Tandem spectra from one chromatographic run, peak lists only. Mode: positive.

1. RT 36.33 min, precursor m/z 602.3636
602.3624; 100% / 166.0241; 22% / 384.1929; 18% / 219.1765; 12% / 241.1591; 2%

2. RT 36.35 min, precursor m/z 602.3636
384.1630; 100% / 165.9661; 27% / 584.2575; 12% / 219.1104; 10% / 385.1234; 10% / 593.5521; 7% / 585.1959; 7% / 555.3536; 6% / 580.7576; 5% / 329.1896; 3% / 567.7070; 3% / 261.1286; 3% / 241.1089; 3% / 539.8289; 3%

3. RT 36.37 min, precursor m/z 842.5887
585.5457; 100% / 587.7372; 80% / 824.6111; 79% / 825.6849; 72% / 599.6989; 62% / 784.3123; 61% / 826.6429; 57% / 571.7209; 55% / 833.1919; 40% / 644.6677; 40% / 413.1469; 39% / 572.5596; 38% / 807.8761; 38% / 757.5001; 35%

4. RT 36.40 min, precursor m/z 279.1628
205.0117; 100% / 261.2592; 57% / 149.0358; 37% / 166.9799; 29% / 223.1313; 25% / 233.1546; 18% / 250.9910; 15% / 177.2021; 14% / 137.1111; 11% / 153.0633; 11% / 221.1021; 10% / 218.9636; 9% / 270.0498; 9% / 127.0862; 7%

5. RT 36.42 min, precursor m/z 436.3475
391.2861; 100% / 418.1335; 24% / 419.1394; 16% / 390.4107; 11% / 324.8069; 10% / 377.2909; 8% / 427.7764; 6% / 351.0218; 5% / 210.9124; 4% / 334.1313; 4% / 321.0959; 4% / 392.2074; 3% / 308.0292; 3% / 355.1183; 3%

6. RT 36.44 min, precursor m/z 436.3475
391.2386; 100% / 418.4306; 20% / 324.9156; 11% / 419.3455; 11% / 377.3856; 8% / 373.2936; 4% / 339.2553; 4% / 184.0947; 4% / 405.8514; 4% / 401.4156; 3% / 323.9825; 3% / 376.2740; 3% / 380.4254; 3% / 352.0934; 3%

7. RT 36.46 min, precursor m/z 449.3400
431.3672; 100% / 432.2347; 75% / 433.1943; 37% / 413.3621; 35% / 239.1636; 32% / 389.1363; 31% / 405.6916; 24% / 441.3443; 23% / 179.0796; 22% / 299.2691; 21% / 393.1557; 19% / 291.0992; 17% / 440.3394; 14% / 177.1151; 14%

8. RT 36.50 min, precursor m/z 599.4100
219.1599; 100% / 220.2152; 96% / 582.3440; 54% / 221.1887; 34% / 581.2260; 20% / 541.5445; 16% / 539.3045; 14% / 569.4532; 12% / 556.3607; 10% / 179.0676; 10% / 590.8984; 9% / 353.2650; 8% / 483.4617; 8% / 526.4172; 8%

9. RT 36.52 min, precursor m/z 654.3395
637.3586; 100% / 636.3951; 13% / 599.2873; 5% / 569.2905; 5% / 610.4794; 4% / 638.4197; 4% / 619.2610; 4% / 591.7625; 3% / 596.4025; 3% / 463.7956; 3% / 627.8914; 3% / 645.2358; 3% / 311.8912; 3% / 594.4308; 2%

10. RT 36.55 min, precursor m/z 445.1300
429.0984; 100% / 311.2856; 19% / 427.1931; 9% / 341.1169; 8% / 428.2801; 5% / 436.9375; 4% / 429.8382; 4% / 312.3290; 4% / 325.3676; 3% / 400.3244; 2% / 289.2130; 2% / 435.8527; 2% / 424.2965; 2% / 399.4364; 1%

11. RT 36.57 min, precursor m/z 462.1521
445.1078; 100% / 444.4601; 24% / 454.0033; 11% / 377.1009; 9% / 448.7781; 8% / 402.3207; 7% / 364.3996; 6% / 429.1602; 5% / 343.0934; 5% / 304.2095; 5% / 445.8757; 5% / 418.5052; 5% / 373.9138; 5% / 348.7903; 4%

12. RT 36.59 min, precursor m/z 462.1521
445.2172; 100% / 444.3636; 28% / 453.3139; 22% / 454.1325; 11% / 426.7188; 9% / 417.4226; 6% / 445.9107; 6% / 278.2214; 5% / 399.3964; 5% / 429.1688; 5% / 359.3592; 5% / 376.9550; 4% / 183.2230; 4% / 251.1772; 4%

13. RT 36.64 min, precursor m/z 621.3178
621.3167; 100% / 509.1903; 31% / 433.1587; 23% / 271.2085; 19% / 279.1173; 17% / 335.1805; 15% / 453.1278; 12% / 223.0543; 11% / 215.1453; 10% / 565.2541; 5% / 213.1660; 4% / 243.1768; 3% / 377.0955; 3% / 159.0821; 3%

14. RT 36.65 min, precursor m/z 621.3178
565.2311; 100% / 509.1884; 42% / 621.3099; 29% / 335.1792; 18% / 433.1821; 15% / 271.1649; 14% / 241.1878; 8% / 279.0778; 5% / 453.2361; 5% / 215.0780; 5% / 566.0128; 4% / 377.0807; 2% / 223.0644; 2% / 243.1737; 2%

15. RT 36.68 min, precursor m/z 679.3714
662.7281; 100% / 661.3633; 90% / 423.3217; 52% / 616.2421; 38% / 505.2994; 35% / 462.2262; 25% / 674.4326; 19% / 583.1254; 16% / 625.0997; 16% / 507.3185; 14% / 393.3872; 13% / 567.5186; 13% / 622.0197; 12% / 309.0940; 12%

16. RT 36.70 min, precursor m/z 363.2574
247.1214; 100% / 148.9791; 45% / 99.0889; 35% / 265.1392; 23% / 345.2509; 17% / 195.1468; 10% / 246.2776; 6% / 346.3124; 5% / 313.2914; 4% / 303.1645; 3% / 251.1530; 3% / 245.0042; 3% / 177.2045; 3% / 261.1569; 3%

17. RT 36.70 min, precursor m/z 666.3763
621.3160; 100% / 509.1898; 55% / 433.1582; 26% / 453.1270; 21% / 279.1170; 21% / 223.0541; 18% / 271.2087; 12% / 335.1804; 9% / 565.2517; 7% / 215.1454; 6% / 147.1183; 4% / 377.0943; 3% / 397.0634; 3% / 244.9995; 3%

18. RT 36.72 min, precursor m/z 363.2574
247.0472; 100% / 99.1120; 55% / 148.9640; 45% / 345.3083; 19% / 265.1458; 19% / 195.1884; 16% / 89.0528; 5% / 303.1770; 4% / 346.2111; 4% / 177.1710; 3% / 247.9188; 3% / 251.0959; 3% / 307.2947; 3% / 261.1870; 3%

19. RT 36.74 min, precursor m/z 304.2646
286.1583; 100% / 262.2515; 38% / 202.1230; 33% / 258.2428; 31% / 244.1104; 30% / 259.0740; 28% / 241.2342; 28% / 227.2766; 23% / 160.1881; 20% / 215.1339; 17% / 269.1530; 16% / 179.0902; 14% / 188.0379; 13% / 95.1124; 13%

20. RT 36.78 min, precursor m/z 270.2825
158.1402; 100% / 252.1847; 28% / 242.1887; 6% / 211.1294; 5% / 238.1632; 5% / 262.3074; 4% / 213.1737; 3% / 215.2057; 3% / 260.7568; 3% / 226.0786; 3% / 214.2173; 2% / 155.1068; 2% / 206.1293; 2% / 172.1364; 2%

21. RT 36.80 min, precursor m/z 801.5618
219.2220; 100% / 783.9937; 34% / 784.6798; 24% / 545.4900; 22% / 728.4456; 17% / 573.4968; 16% / 783.0220; 12% / 785.3567; 5% / 781.8988; 4% / 717.0662; 4% / 575.6972; 4% / 671.4109; 4% / 543.5826; 4% / 518.5715; 4%

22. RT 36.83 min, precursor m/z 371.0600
355.0846; 100% / 328.9972; 78% / 353.1451; 22% / 259.1602; 20% / 195.0227; 14% / 311.0420; 10% / 294.9828; 7% / 354.4272; 7% / 129.0654; 5% / 147.0431; 4% / 309.3792; 3% / 327.3077; 3% / 335.2910; 2% / 111.1278; 2%

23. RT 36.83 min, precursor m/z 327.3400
98.9853; 100% / 174.9939; 38% / 215.0721; 36% / 137.0246; 7% / 251.0033; 4% / 133.0870; 3% / 105.0349; 3% / 95.0866; 3% / 216.0767; 2% / 271.1154; 2% / 290.9940; 2% / 155.1500; 2% / 233.0393; 2% / 258.7720; 2%

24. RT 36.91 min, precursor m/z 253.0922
108.9276; 100% / 168.9857; 87% / 132.9643; 71% / 98.9855; 43% / 116.9696; 43% / 109.1027; 25% / 150.9576; 24% / 235.1108; 23% / 193.0062; 20% / 235.1716; 20% / 196.1707; 18% / 123.0825; 15% / 127.0089; 13% / 147.0794; 13%

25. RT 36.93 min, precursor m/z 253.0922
235.1964; 100% / 210.9696; 49% / 193.0279; 46% / 195.0732; 28% / 243.9037; 18% / 177.0249; 17% / 207.2077; 16% / 197.2460; 14% / 133.0975; 10% / 185.1207; 10% / 175.0216; 9% / 165.1896; 7% / 137.1002; 7% / 95.0502; 6%

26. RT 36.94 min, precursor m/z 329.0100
98.9853; 100% / 174.9940; 26% / 176.9911; 12% / 195.0382; 7% / 268.2661; 7% / 286.3131; 5% / 252.9998; 4% / 173.1345; 3% / 216.0761; 3% / 215.0715; 2% / 251.0036; 2% / 147.1175; 2% / 287.3182; 1% / 268.9527; 1%

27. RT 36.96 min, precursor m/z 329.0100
252.9420; 100% / 250.9886; 52% / 268.3270; 14% / 311.2237; 10% / 174.9033; 9% / 176.9872; 7% / 269.1891; 4% / 312.2254; 4% / 99.0826; 2% / 217.1157; 2% / 267.2531; 1% / 283.8457; 1% / 229.1548; 1% / 279.1146; 1%

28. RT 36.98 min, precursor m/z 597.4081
219.0953; 100% / 579.4642; 36% / 580.3788; 21% / 524.2540; 10% / 537.2825; 7% / 465.4662; 6% / 387.2846; 6% / 534.5989; 5% / 500.2474; 5% / 561.6257; 5% / 541.2506; 5% / 313.2467; 4% / 466.9306; 3% / 219.8222; 3%

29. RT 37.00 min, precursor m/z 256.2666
239.1822; 100% / 238.2372; 59% / 214.1948; 55% / 196.1718; 30% / 181.1201; 26% / 197.0417; 18% / 199.1110; 17% / 212.2051; 16% / 206.2251; 15% / 224.0856; 14% / 116.0978; 13% / 193.2100; 13% / 158.0891; 12% / 192.2090; 11%

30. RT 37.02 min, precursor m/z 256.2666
238.1903; 100% / 239.0836; 25% / 196.2061; 16% / 116.1014; 14% / 228.2607; 13% / 220.2096; 13% / 198.1991; 10% / 170.9717; 9% / 211.1195; 9% / 138.1809; 7% / 194.1838; 7% / 213.0922; 7% / 147.0918; 7% / 203.2121; 7%

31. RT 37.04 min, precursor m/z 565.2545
509.1919; 100% / 548.3309; 15% / 335.3058; 14% / 547.1866; 12% / 453.1072; 10% / 480.1293; 3% / 491.5885; 3% / 241.1507; 3% / 179.0501; 3% / 503.6160; 3% / 327.3492; 3% / 477.2393; 3% / 371.0089; 2% / 510.0938; 2%

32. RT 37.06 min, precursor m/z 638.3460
582.2506; 100% / 526.1871; 27% / 581.2487; 14% / 525.1833; 10% / 394.0951; 9% / 393.0891; 8% / 337.0278; 6% / 354.1968; 4% / 338.0270; 3% / 216.7620; 2% / 518.8152; 2% / 527.5331; 2% / 216.8796; 2% / 109.8857; 2%

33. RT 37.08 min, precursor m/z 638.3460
582.2792; 100% / 581.1917; 20% / 621.4483; 18% / 583.2773; 5% / 620.5642; 5% / 629.8046; 2% / 526.1343; 2% / 575.5187; 2% / 525.3275; 1% / 619.6521; 1%

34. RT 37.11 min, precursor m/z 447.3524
289.1249; 100% / 431.0216; 89% / 141.1031; 85% / 307.2733; 53% / 429.4194; 35% / 99.1254; 18% / 149.0428; 15% / 387.1239; 11% / 438.5085; 7% / 424.7820; 7% / 412.1680; 7% / 389.1303; 6% / 303.3407; 6% / 401.3905; 5%

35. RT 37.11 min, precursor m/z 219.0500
219.0496; 100% / 141.0019; 62% / 105.0459; 8% / 95.0502; 8%

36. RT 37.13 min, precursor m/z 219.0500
141.0350; 100% / 201.1169; 39% / 159.0717; 19% / 149.0590; 17% / 145.1670; 12% / 135.0761; 8% / 178.0108; 7% / 163.0094; 6% / 191.1851; 5% / 165.0088; 4% / 107.1387; 3% / 201.8717; 3% / 104.0083; 2% / 89.0441; 2%

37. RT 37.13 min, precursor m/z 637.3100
581.2482; 100% / 637.3072; 34% / 525.1843; 19% / 393.0907; 6% / 353.1916; 2% / 337.0273; 1% / 469.1234; 1%

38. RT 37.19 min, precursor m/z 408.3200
363.3537; 100% / 391.3643; 15% / 392.0971; 8% / 348.2014; 8% / 284.3466; 5% / 403.9458; 5% / 234.1526; 4% / 365.2947; 3% / 286.2173; 3% / 347.3637; 3% / 366.4471; 3% / 109.0768; 2% / 378.3583; 2% / 305.3043; 2%

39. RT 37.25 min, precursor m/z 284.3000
267.2616; 100% / 284.3003; 70% / 266.2525; 56% / 256.1872; 36% / 158.1052; 18% / 223.0409; 11% / 239.1068; 8% / 228.2538; 7% / 136.0713; 6% / 227.2891; 6% / 185.0899; 6% / 124.9761; 5% / 142.9961; 4% / 221.1320; 3%

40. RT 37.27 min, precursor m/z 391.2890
279.1462; 100% / 148.9969; 72% / 113.1218; 28% / 166.9716; 22% / 261.1897; 12% / 373.3655; 7% / 331.1324; 2% / 355.2836; 2% / 285.3279; 2% / 195.1777; 2% / 374.2364; 1% / 329.2516; 1% / 251.2360; 1% / 349.0820; 1%

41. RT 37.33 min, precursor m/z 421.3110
403.2798; 100% / 361.2919; 33% / 155.0351; 19% / 385.3572; 18% / 365.3935; 10% / 362.2501; 9% / 376.2559; 8% / 271.2639; 8% / 414.7056; 8% / 405.4464; 8% / 333.1909; 7% / 412.7822; 7% / 291.2218; 6% / 321.1941; 6%

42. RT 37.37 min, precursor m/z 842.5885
825.3031; 100% / 829.3214; 92% / 585.6195; 68% / 559.7009; 67% / 798.4709; 56% / 571.5688; 54% / 812.1982; 53% / 689.0106; 52% / 824.6787; 45% / 573.6764; 42% / 462.7796; 41% / 599.6581; 40% / 441.2928; 36% / 503.0258; 34%

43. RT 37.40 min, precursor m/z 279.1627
261.2562; 100% / 205.0249; 86% / 149.0614; 26% / 243.2616; 14% / 167.1427; 12% / 251.2655; 10% / 223.1364; 9% / 181.1914; 7% / 177.2142; 6% / 149.8656; 5% / 262.2438; 5% / 195.0688; 4% / 187.1451; 4% / 235.2223; 4%

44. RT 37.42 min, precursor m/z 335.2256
317.2815; 100% / 279.1443; 43% / 233.1390; 38% / 148.9234; 37% / 223.1228; 36% / 205.0377; 35% / 318.2764; 25% / 247.2493; 19% / 293.3059; 18% / 280.0873; 15% / 265.3089; 14% / 275.2570; 14% / 299.3199; 12% / 195.1078; 12%

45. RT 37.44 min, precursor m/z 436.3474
391.3240; 100% / 428.0692; 20% / 419.4595; 17% / 436.3423; 15% / 322.8983; 14% / 324.0854; 7% / 390.4443; 6% / 325.0938; 5% / 307.2918; 5% / 417.4380; 5% / 321.1119; 4% / 359.0857; 4% / 362.3442; 4% / 351.0803; 3%

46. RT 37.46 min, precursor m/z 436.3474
391.2512; 100% / 418.2720; 36% / 436.3424; 26% / 419.3086; 17% / 324.8274; 13% / 323.0082; 7% / 428.0922; 6% / 400.4290; 5% / 392.1552; 5% / 137.0770; 5% / 376.2941; 5% / 408.4408; 4% / 373.2637; 4% / 288.0179; 3%

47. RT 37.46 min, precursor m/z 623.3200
623.3231; 100% / 434.1620; 13% / 511.1948; 11% / 435.1649; 9% / 433.1578; 6% / 117.0110; 6% / 280.1186; 6% / 273.2161; 5% / 272.2109; 5% / 271.2077; 5% / 510.1992; 4% / 417.1643; 4% / 336.1826; 4% / 361.0981; 3%

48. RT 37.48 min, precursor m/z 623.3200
567.2913; 100% / 417.1865; 30% / 511.1859; 22% / 566.3480; 17% / 510.2523; 15% / 434.1581; 12% / 336.2868; 9% / 435.2527; 8% / 272.2242; 7% / 337.2156; 7% / 605.2107; 6% / 271.2179; 5% / 433.2565; 5% / 242.1240; 5%

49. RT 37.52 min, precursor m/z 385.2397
367.2926; 100% / 273.1099; 24% / 287.0371; 15% / 343.4101; 15% / 368.1264; 14% / 341.2194; 14% / 255.2780; 13% / 357.3719; 12% / 197.0966; 10% / 311.1469; 9% / 181.1229; 8% / 241.1877; 8% / 239.2576; 8% / 366.1638; 7%

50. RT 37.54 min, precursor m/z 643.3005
625.5933; 100% / 626.5779; 22% / 614.6417; 18% / 599.1340; 17% / 624.2328; 15% / 585.5749; 14% / 375.2029; 14% / 285.2716; 13% / 497.2403; 11% / 619.9331; 11% / 474.5320; 11% / 596.4656; 10% / 312.3384; 9% / 558.5677; 9%

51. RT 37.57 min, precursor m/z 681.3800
673.2473; 100% / 663.5516; 36% / 546.9936; 36% / 664.4105; 18% / 524.9803; 14% / 628.6329; 12% / 622.5045; 12% / 668.6130; 10% / 646.4901; 10% / 333.8705; 10% / 651.4143; 9% / 466.0139; 8% / 640.1210; 8% / 596.2135; 7%

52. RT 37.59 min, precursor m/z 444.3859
426.3006; 100% / 427.2458; 96% / 311.3055; 78% / 429.1544; 65% / 399.3241; 34% / 381.3330; 21% / 359.8302; 17% / 181.1276; 16% / 385.2961; 15% / 337.3112; 14% / 369.1700; 13% / 357.2784; 13% / 406.1561; 9% / 273.2478; 9%

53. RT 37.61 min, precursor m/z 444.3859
429.2553; 100% / 427.4248; 78% / 421.4743; 77% / 381.2971; 72% / 399.3966; 72% / 384.3305; 48% / 408.3108; 38% / 153.1048; 28% / 425.7880; 27% / 283.2927; 27% / 393.9189; 25% / 337.3782; 25% / 314.3546; 21% / 217.8506; 21%

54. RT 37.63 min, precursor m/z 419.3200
401.3426; 100% / 149.1116; 47% / 293.2908; 32% / 127.1550; 28% / 275.1816; 26% / 402.2893; 15% / 313.3394; 13% / 167.0682; 13% / 265.3157; 12% / 71.1053; 9% / 153.0883; 8% / 165.1357; 8% / 247.2173; 8% / 223.0760; 7%

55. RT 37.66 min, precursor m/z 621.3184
621.3169; 100% / 509.1905; 34% / 433.1587; 23% / 271.2087; 22% / 279.1175; 18% / 335.1807; 15% / 453.1279; 13% / 223.0544; 11% / 215.1454; 10% / 565.2538; 5% / 213.1660; 4% / 159.0821; 3% / 243.1767; 3% / 377.0957; 3%

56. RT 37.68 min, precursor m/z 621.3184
565.2827; 100% / 509.2430; 43% / 335.2090; 18% / 271.2022; 12% / 433.1974; 12% / 241.2202; 8% / 279.1123; 6% / 453.1926; 5% / 215.1209; 4% / 377.2198; 2% / 243.2613; 2% / 223.0163; 1% / 158.9895; 1% / 213.1413; 1%

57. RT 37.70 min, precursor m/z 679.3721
662.4596; 100% / 670.4648; 24% / 621.4667; 21% / 661.4868; 19% / 635.6217; 19% / 594.2173; 18% / 177.1373; 17% / 671.1686; 15% / 575.3783; 11% / 423.3400; 10% / 619.4783; 10% / 473.3595; 10% / 643.4597; 10% / 595.0680; 10%

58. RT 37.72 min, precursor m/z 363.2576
247.0582; 100% / 99.0752; 41% / 148.9855; 25% / 265.1376; 7% / 345.2696; 4% / 251.1595; 3% / 195.1475; 3% / 245.8096; 3% / 177.1652; 2% / 305.2947; 2% / 261.1286; 1% / 346.2693; 1% / 132.9984; 1% / 205.2057; 1%

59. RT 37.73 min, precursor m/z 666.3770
621.3160; 100% / 509.1899; 53% / 453.1268; 25% / 433.1584; 25% / 279.1172; 22% / 223.0539; 18% / 271.2078; 12% / 335.1805; 9% / 565.2543; 7% / 215.1457; 6% / 377.0951; 5% / 147.1184; 4% / 397.0623; 4% / 213.1660; 3%

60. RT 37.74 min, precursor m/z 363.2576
247.0378; 100% / 99.0991; 38% / 148.9805; 27% / 265.1759; 10% / 345.3002; 7% / 195.1402; 6% / 251.1020; 4% / 205.1481; 2% / 257.1773; 2% / 303.3396; 2% / 261.1479; 2% / 326.9697; 2% / 245.2683; 1% / 346.2084; 1%

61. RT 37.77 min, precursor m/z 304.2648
287.1877; 100% / 286.1575; 75% / 258.1837; 58% / 268.2286; 42% / 241.2087; 41% / 245.1997; 35% / 198.0556; 27% / 259.2841; 23% / 260.1769; 19% / 193.1476; 18% / 251.1431; 16% / 183.1215; 16% / 271.8280; 16% / 214.2297; 15%

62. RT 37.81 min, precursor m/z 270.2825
158.0974; 100% / 252.1808; 32% / 253.1863; 17% / 210.1301; 5% / 195.1138; 4% / 208.0155; 4% / 212.9623; 3% / 142.1111; 3% / 200.0754; 3% / 145.1777; 3% / 167.1762; 3% / 193.1722; 3% / 210.8992; 2% / 156.0640; 2%

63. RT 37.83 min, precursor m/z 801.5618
219.1335; 100% / 784.5667; 20% / 783.5109; 15% / 573.6729; 11% / 203.1499; 9% / 545.5608; 8% / 559.5393; 6% / 424.4382; 6% / 616.4051; 5% / 781.0448; 5% / 727.1560; 3% / 757.6937; 3% / 707.2522; 3% / 741.3188; 3%

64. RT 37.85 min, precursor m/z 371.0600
355.0417; 100% / 328.9645; 62% / 353.1678; 25% / 259.1554; 24% / 195.0642; 14% / 311.0345; 10% / 129.0982; 9% / 295.0620; 5% / 241.1505; 5% / 354.4245; 5% / 146.9927; 3% / 203.1337; 3% / 329.9328; 3% / 352.2400; 2%

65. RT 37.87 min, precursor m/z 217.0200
199.1533; 100% / 173.1396; 56% / 157.0816; 27% / 158.0888; 25% / 119.1269; 16% / 145.0863; 13% / 161.1848; 11% / 155.0596; 9% / 133.0504; 8% / 174.8361; 8% / 77.0736; 8% / 175.9953; 8% / 151.1890; 8% / 111.0667; 8%

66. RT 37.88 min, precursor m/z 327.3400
98.9853; 100% / 215.0724; 30% / 174.9940; 17% / 137.0247; 11% / 105.0346; 5% / 233.0382; 4% / 109.1023; 2% / 95.0865; 2% / 153.0718; 2% / 97.1020; 2% / 249.1507; 2% / 133.0886; 2% / 271.1457; 2% / 251.0044; 1%

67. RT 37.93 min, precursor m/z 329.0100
98.9853; 100% / 174.9940; 28% / 268.2662; 13% / 176.9909; 12% / 195.0381; 11% / 252.9998; 5% / 251.0032; 2% / 268.9511; 2% / 286.3143; 2% / 173.1356; 1% / 187.1122; 1% / 116.9698; 1%

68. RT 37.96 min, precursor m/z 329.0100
252.9717; 100% / 250.9752; 46% / 268.2683; 13% / 311.0850; 11% / 174.9650; 10% / 177.0535; 5% / 320.2001; 3% / 312.2993; 3% / 269.1086; 2% / 252.0065; 2% / 99.0470; 2% / 283.2235; 2% / 255.2639; 2% / 297.2794; 2%

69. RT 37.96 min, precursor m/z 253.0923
98.9853; 100% / 168.9858; 100% / 108.9274; 93% / 132.9644; 77% / 116.9695; 71% / 235.1094; 47% / 150.9576; 34% / 193.0040; 30% / 97.1017; 26% / 109.1022; 22% / 236.0856; 22% / 235.1749; 19% / 197.1198; 18% / 239.7290; 18%

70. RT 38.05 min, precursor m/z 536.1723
299.0650; 100% / 281.0542; 46% / 415.0413; 46% / 149.0465; 42% / 167.0573; 20% / 359.0319; 16% / 344.9793; 16% / 223.0659; 9% / 239.0973; 8% / 221.0871; 8% / 503.1145; 5% / 341.0209; 5% / 95.0870; 3% / 326.9673; 2%

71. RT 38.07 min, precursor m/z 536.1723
519.1356; 100% / 503.1107; 38% / 281.0095; 26% / 517.4097; 3% / 520.0116; 2% / 255.3037; 1% / 502.4495; 1% / 221.0584; 1% / 491.5002; 1% / 237.2235; 1% / 223.0786; 1% / 260.9082; 1% / 283.2035; 1%

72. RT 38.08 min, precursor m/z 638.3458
582.2513; 100% / 526.1891; 29% / 133.0873; 27% / 581.2451; 14% / 393.0896; 9% / 394.0944; 9% / 525.1885; 7% / 177.1135; 6% / 97.1023; 4% / 427.9492; 3% / 334.9211; 3% / 556.0170; 3% / 95.0862; 3% / 127.8805; 2%

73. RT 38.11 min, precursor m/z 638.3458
582.2891; 100% / 621.4754; 83% / 629.6703; 26% / 581.3881; 17% / 620.6006; 8% / 583.2404; 7% / 580.6485; 3% / 526.3210; 3% / 630.5872; 3% / 503.6039; 2% / 527.1128; 2% / 494.6595; 2% / 371.3366; 1% / 353.3816; 1%

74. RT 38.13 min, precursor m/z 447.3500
289.1708; 100% / 141.0774; 66% / 431.0860; 57% / 307.2437; 31% / 429.3999; 26% / 438.4285; 14% / 99.1270; 13% / 430.4388; 12% / 361.9388; 6% / 155.1334; 6% / 402.2498; 5% / 297.6997; 5% / 305.2512; 5% / 412.3763; 5%

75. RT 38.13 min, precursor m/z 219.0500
219.0498; 100% / 141.0020; 77% / 105.0459; 12% / 95.0503; 11%

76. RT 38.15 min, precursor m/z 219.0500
141.0408; 100% / 201.1886; 24% / 163.2122; 13% / 191.0988; 9% / 145.0543; 7% / 202.1301; 6% / 177.1805; 5% / 173.1375; 5% / 81.0491; 3% / 100.9342; 3% / 178.0569; 3% / 159.9484; 2% / 63.0518; 1%

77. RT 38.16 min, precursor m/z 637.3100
581.2484; 100% / 637.3073; 33% / 525.1845; 18% / 393.0902; 6% / 133.0871; 4% / 353.1913; 3% / 337.0282; 1%

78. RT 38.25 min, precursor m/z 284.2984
267.2665; 100% / 224.1892; 11% / 223.0941; 8% / 125.0604; 7% / 221.2163; 6% / 109.0504; 6% / 136.1762; 6% / 130.1202; 6% / 163.1738; 6% / 157.0733; 5% / 239.1844; 5% / 265.2544; 5% / 134.1192; 5% / 252.0706; 5%

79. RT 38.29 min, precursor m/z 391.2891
279.1259; 100% / 148.9645; 60% / 373.2366; 23% / 113.0884; 22% / 166.9573; 19% / 261.1930; 15% / 195.1543; 7% / 374.2566; 5% / 331.3798; 4% / 251.1638; 4% / 307.1382; 3% / 277.1695; 3% / 285.2457; 3% / 133.0609; 3%

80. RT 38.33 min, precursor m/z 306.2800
288.2409; 100% / 297.3445; 79% / 289.1426; 74% / 246.1276; 34% / 298.0740; 27% / 280.3208; 23% / 290.7404; 22% / 268.3298; 19% / 265.0740; 17% / 192.2025; 16% / 195.1658; 15% / 266.2700; 12% / 243.1902; 12% / 275.7610; 12%

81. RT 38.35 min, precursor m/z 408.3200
363.2822; 100% / 391.3644; 26% / 390.2527; 24% / 314.2074; 8% / 95.0482; 6% / 362.3899; 5% / 212.1807; 5% / 364.6558; 5% / 376.1287; 5% / 251.0903; 5% / 278.2797; 4% / 296.2868; 4% / 247.1436; 4% / 347.3603; 4%

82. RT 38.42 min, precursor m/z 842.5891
571.3817; 100% / 825.3348; 89% / 585.6105; 78% / 599.5590; 74% / 559.2260; 71% / 797.5870; 56% / 824.0264; 56% / 757.1912; 54% / 586.6271; 53% / 806.4958; 40% / 714.7960; 40% / 575.4150; 38% / 614.7610; 38% / 565.5973; 38%

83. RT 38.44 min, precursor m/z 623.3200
623.3232; 100% / 435.1656; 12% / 434.1613; 11% / 511.1966; 9% / 272.2111; 7% / 117.0113; 6% / 433.1557; 6% / 510.1872; 6% / 271.2076; 5% / 223.0543; 5% / 417.1646; 5% / 455.1331; 4% / 336.1823; 4% / 280.1229; 4%

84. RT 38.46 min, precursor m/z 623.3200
567.2919; 100% / 417.1226; 52% / 511.2276; 28% / 566.2532; 25% / 434.2059; 14% / 510.3033; 14% / 336.2120; 11% / 605.6719; 10% / 435.2107; 10% / 272.2248; 9% / 361.1483; 8% / 335.2382; 7% / 433.2007; 7% / 280.1664; 6%

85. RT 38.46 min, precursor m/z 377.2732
149.0249; 100% / 321.0323; 36% / 109.1013; 23% / 321.6649; 19% / 355.1328; 19% / 145.0288; 16% / 107.8840; 16%

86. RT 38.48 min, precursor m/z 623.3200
567.3143; 100% / 511.2868; 40% / 417.1278; 37% / 566.3309; 24% / 510.2226; 22% / 273.2510; 9% / 337.1267; 9% / 434.2245; 8% / 336.1663; 8% / 271.1579; 8% / 433.1559; 7% / 242.1401; 7% / 605.5962; 6% / 565.5210; 6%

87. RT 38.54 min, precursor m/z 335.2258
205.1465; 100% / 317.1567; 95% / 148.9544; 68% / 223.1354; 64% / 307.6837; 35% / 318.2437; 32% / 233.1224; 23% / 299.2587; 20% / 113.1239; 20% / 326.7866; 18% / 294.0607; 18% / 271.3179; 16% / 293.1766; 14% / 195.0181; 13%

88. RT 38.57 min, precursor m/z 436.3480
391.2728; 100% / 418.3988; 30% / 419.3226; 23% / 324.1020; 11% / 323.0222; 10% / 324.9858; 9% / 400.4656; 7% / 250.1356; 6% / 378.3734; 5% / 261.1919; 5% / 349.2137; 5% / 307.1669; 5% / 351.2982; 4% / 158.0090; 4%

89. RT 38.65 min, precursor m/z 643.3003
625.2361; 100% / 626.3541; 49% / 608.0200; 24% / 600.0212; 20% / 580.0671; 19% / 386.3156; 16% / 583.6057; 15% / 590.5446; 14% / 604.8829; 14% / 455.6925; 13% / 529.9664; 13% / 558.4948; 13% / 635.2527; 12% / 620.9957; 12%

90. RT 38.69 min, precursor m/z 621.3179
621.3170; 100% / 509.1908; 31% / 433.1589; 23% / 271.2087; 20% / 279.1175; 17% / 335.1807; 14% / 453.1275; 13% / 215.1454; 11% / 223.0544; 10% / 565.2538; 5% / 213.1663; 3% / 377.0960; 3% / 243.1766; 3% / 159.0821; 3%

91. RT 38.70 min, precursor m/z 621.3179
565.2645; 100% / 509.2245; 45% / 335.1776; 19% / 271.1941; 15% / 433.1958; 14% / 241.1799; 9% / 279.1098; 6% / 453.1386; 5% / 215.1135; 5% / 565.9448; 4% / 243.1666; 2% / 223.0753; 2% / 377.1395; 2% / 159.0807; 1%

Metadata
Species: Mus musculus
Instrument: LTQ Orbitrap Velos
Preparation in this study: Lipid extraction from about 2x10^5 dendritic cells; LC-MS in positive ion mode on an LTQ Orbitrap Velos.
Run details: method: lipidomics, positive mode, LTQ Orbitrap Velos; material: dendritic cells; time: 8 h; treatment: West Nile virus wild type (WNV-NY)
Study: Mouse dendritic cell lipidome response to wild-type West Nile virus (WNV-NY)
